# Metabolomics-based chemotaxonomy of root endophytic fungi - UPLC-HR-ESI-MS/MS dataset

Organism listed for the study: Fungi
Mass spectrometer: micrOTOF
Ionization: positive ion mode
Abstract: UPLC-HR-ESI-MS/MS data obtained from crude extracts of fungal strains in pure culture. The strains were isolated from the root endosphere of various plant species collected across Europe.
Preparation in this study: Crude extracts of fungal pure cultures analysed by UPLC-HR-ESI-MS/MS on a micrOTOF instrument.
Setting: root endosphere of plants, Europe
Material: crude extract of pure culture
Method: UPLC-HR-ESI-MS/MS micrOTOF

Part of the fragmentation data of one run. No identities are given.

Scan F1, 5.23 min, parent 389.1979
185.083 100
202.117 87
185.135 82
237.024 76
131.071 71
249.073 71
129.101 69
233.138 64
191.058 63
157.086 60
262.233 55
101.068 51
158.075 48
254.120 46
101.074 44
213.042 43
161.124 41
207.178 40
277.019 40
145.074 39
270.097 38

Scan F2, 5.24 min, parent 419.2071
216.187 100
118.095 94
247.112 92
162.101 88
106.057 85
225.035 72
271.121 72
273.164 72
419.210 72
263.036 71
299.037 69
357.192 68
317.060 65
222.091 62
281.168 62
329.172 55
135.041 51
173.051 51
277.104 51
367.188 49
264.149 47
265.845 44

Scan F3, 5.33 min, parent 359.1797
142.068 100
141.078 91
112.039 79
175.137 71
209.065 69
159.131 66
290.217 66
133.063 60
301.149 58
125.112 54
228.132 52
195.073 51
241.119 51
181.053 50
230.084 50
213.116 47
256.098 40
280.072 39
112.901 34

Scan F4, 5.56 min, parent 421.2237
285.154 100
237.170 90
175.095 88
352.169 85
189.097 64
224.093 64
318.044 64
265.990 63
204.009 57
207.095 56
284.211 54
247.182 53
364.176 52
383.217 48
245.119 46
250.086 46
184.039 40
237.043 40

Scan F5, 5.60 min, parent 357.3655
217.112 100
202.108 79
205.062 63
122.041 59
237.170 58
134.047 54
262.068 54
121.054 53
160.085 50
199.068 43
330.152 43
187.076 42
312.204 39
156.021 38
150.175 35
213.125 32
269.117 30

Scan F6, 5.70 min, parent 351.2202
227.098 100
273.195 100
158.075 96
161.051 92
215.142 90
177.871 88
135.101 87
176.063 83
121.061 77
172.049 77
171.118 75
179.059 75
175.104 71
144.097 69
173.092 69
180.046 66
119.105 65
217.103 65
269.054 64
145.067 62
159.131 62
192.104 57
187.119 53
113.063 52

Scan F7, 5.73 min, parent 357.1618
161.124 100
210.113 97
165.082 89
198.101 88
248.142 77
227.088 75
137.131 73
117.069 71
189.140 66
118.081 64
143.069 62
106.051 58
152.951 51
190.173 48
169.030 47
223.095 47
228.123 47
160.053 41
271.090 41

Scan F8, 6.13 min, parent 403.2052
403.202 100
353.194 85
228.161 83
385.147 83
105.072 79
217.140 79
237.161 77
253.149 72
147.078 71
209.084 69
401.215 69
165.066 67
214.146 62
278.205 60
131.078 59
371.215 56
359.163 49

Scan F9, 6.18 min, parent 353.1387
185.083 100
263.139 100
133.041 96
123.110 93
177.109 93
179.084 91
305.074 88
212.107 87
335.180 87
129.028 85
146.978 83
187.041 83
259.126 81
201.125 78
160.126 72
330.048 71
226.084 70
105.078 67
199.104 65
190.076 64
337.159 59

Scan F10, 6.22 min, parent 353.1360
205.053 100
243.006 96
154.044 75
117.062 68
199.148 68
143.047 65
172.091 65
226.103 59
192.113 58
144.051 57
204.117 57
150.089 56
233.119 56
198.074 55
145.090 54
121.068 51
151.063 51
209.111 50
169.105 50
103.044 48
175.104 48
286.174 48
335.156 47

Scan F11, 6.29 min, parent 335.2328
133.056 100
149.072 95
105.072 93
129.072 88
227.107 86
163.032 82
161.051 80
199.121 79
115.078 76
142.083 74
113.057 70
147.116 70
229.141 68
147.070 67
173.142 65
165.066 61
133.100 59
150.120 58
168.057 57
201.116 55
158.067 54
185.101 52
233.090 52

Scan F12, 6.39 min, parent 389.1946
128.092 100
148.088 95
230.065 89
165.098 80
188.076 76
195.073 74
228.132 72
245.070 68
190.085 66
110.091 49
161.059 45
281.125 40
112.019 39
215.133 33
255.042 30
222.072 29

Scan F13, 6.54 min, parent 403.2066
257.156 100
331.203 82
181.053 77
266.155 76
270.243 74
335.133 67
255.123 65
249.173 56
150.074 51
121.096 48
241.128 46
149.064 40
271.152 35
133.115 29

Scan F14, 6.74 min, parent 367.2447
293.092 100
97.060 97
310.210 96
255.133 93
97.054 88
183.110 84
119.084 77
109.101 70
134.106 70
201.080 70
107.870 61
259.064 55
97.067 54
265.089 54
97.048 35
259.146 31

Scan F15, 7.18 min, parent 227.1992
165.997 100
172.124 83
95.075 70
95.081 55
95.068 38
146.939 32
101.893 28
95.087 25
117.090 15

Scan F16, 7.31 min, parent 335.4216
109.094 100
171.076 97
110.071 91
209.129 91
213.088 88
133.100 84
172.959 82
246.085 79
161.116 78
246.175 76
188.041 75
175.036 70
237.073 67
155.990 66
331.192 60

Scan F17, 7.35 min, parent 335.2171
178.066 100
204.081 97
152.088 84
243.115 82
251.162 77
269.231 77
173.101 75
111.133 70
138.040 68
120.091 59
317.150 55
221.136 48
133.093 47
125.084 31
228.219 31

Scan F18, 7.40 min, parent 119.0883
100.787 100

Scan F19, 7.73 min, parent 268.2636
129.000 100
225.102 89
136.055 78
151.048 78
219.148 40
136.106 24

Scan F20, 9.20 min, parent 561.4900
527.461 100
338.140 98
229.112 94
147.109 93
346.057 92
338.151 88
346.045 83
131.078 78
229.122 78
147.116 77
527.446 73
281.179 72
131.085 71
149.025 71
338.175 71
519.353 70
519.368 67
527.476 67
259.013 66
338.163 66
173.134 64
259.003 63
359.224 63
472.301 63
390.148 62
263.139 61
561.483 61
266.954 60

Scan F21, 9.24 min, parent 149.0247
140.701 100
140.709 95
140.716 48
124.992 38
140.694 38
102.529 19

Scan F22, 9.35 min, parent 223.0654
143.085 100
115.959 92
209.001 84
138.967 78
117.076 74
147.116 71
119.098 65
113.963 64
190.997 61
135.078 55
208.882 45
121.096 35
216.981 23

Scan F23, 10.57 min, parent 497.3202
113.063 100
111.066 97
120.064 91
107.989 89
497.317 89
398.130 88
493.288 88
456.235 82
229.160 80
211.173 75
285.004 71
487.367 66
331.076 63

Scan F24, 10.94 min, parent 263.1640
124.042 100
193.807 87
144.127 83
135.034 79
231.899 64
123.039 55
149.048 53
260.241 46
137.071 31

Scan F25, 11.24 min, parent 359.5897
135.108 100
356.388 94
314.272 89
157.054 84
209.194 79
121.110 74
193.975 71
279.690 71
301.127 70
245.030 65
287.293 59
303.136 59
262.212 55
355.274 51
246.055 41

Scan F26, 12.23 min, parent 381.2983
278.141 100
278.152 94
96.087 81
199.992 79
200.001 79
128.049 71
95.075 69
95.081 69
97.098 69
96.093 63
97.092 60
96.081 52
278.162 52
128.042 49
278.130 49
128.056 46
97.104 43
200.010 42
199.983 38
95.087 32
95.068 31
335.191 30
96.099 26
278.173 25
335.203 25
97.085 24
128.063 20
200.019 19
